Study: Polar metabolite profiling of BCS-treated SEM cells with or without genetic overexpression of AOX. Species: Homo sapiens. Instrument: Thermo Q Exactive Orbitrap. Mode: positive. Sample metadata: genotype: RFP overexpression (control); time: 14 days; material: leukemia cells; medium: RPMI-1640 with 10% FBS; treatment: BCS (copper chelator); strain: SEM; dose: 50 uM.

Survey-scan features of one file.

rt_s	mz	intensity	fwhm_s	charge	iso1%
1080	764.728	2.9e6	19	1	8
1080	782.767	2.3e6	22	-	-
1080	354.893	2.3e6	25	-	-
1080	928.752	1.8e6	21	1	15
1080	707.804	1.2e6	18	-	-
1080	603.817	9.2e5	18	-	-
1080	625.781	8.5e5	22	-	-
1080	623.823	8.5e5	21	-	-
1080	729.787	6.6e5	21	-	-
1080	886.757	6.0e5	21	-	-
1080	610.859	5.8e5	25	-	-
1081	508.844	5.7e6	23	1	7
1081	296.916	5.6e6	29	1	5
1081	486.862	4.4e6	25	-	-
1081	252.927	2.8e6	29	-	-
1081	826.733	1.5e6	22	1	11
1081	711.748	8.9e5	19	-	-
1081	643.833	6.7e5	19	-	-
1083	696.812	9.5e5	19	-	-
1085	813.769	6.3e5	22	-	-
1091	118.086	1.4e6	9	-	-
1091	144.927	9.8e5	6	-	-
1097	88.075	5.9e5	6	-	-
1100	396.846	7.7e5	12	-	-
1102	250.891	3.0e6	12	1	3
1102	290.883	2.1e6	11	1	3
1102	356.854	9.5e5	12	-	-
1102	88.075	5.9e5	100	-	-
1103	144.927	1.3e7	14	1	1
1103	184.919	1.6e6	12	-	-
1103	146.165	1.4e6	114	1	7
1103	171.149	9.1e5	116	-	-
1105	160.901	4.6e6	6	-	-
1105	306.857	8.4e5	11	-	-
1106	78.955	1.4e6	17	-	-
1106	266.865	1.3e6	11	-	-
1108	200.893	9.0e5	14	-	-
1109	160.901	8.6e6	6	1	1
1109	282.838	9.4e5	14	1	2
1114	144.927	3.8e6	5	-	-
1114	94.929	2.4e6	11	-	-
1116	298.812	7.0e5	25	-	-
1117	176.875	5.8e6	20	1	1
1138	144.927	1.1e6	6	-	-
1156	128.953	8.7e5	20	-	-
1161	74.096	1.3e6	110	-	-
1163	171.149	8.6e5	41	-	-
1164	118.086	1.5e6	106	-	-
1175	128.953	9.4e5	27	-	-
1194	212.095	1.6e6	103	-	-
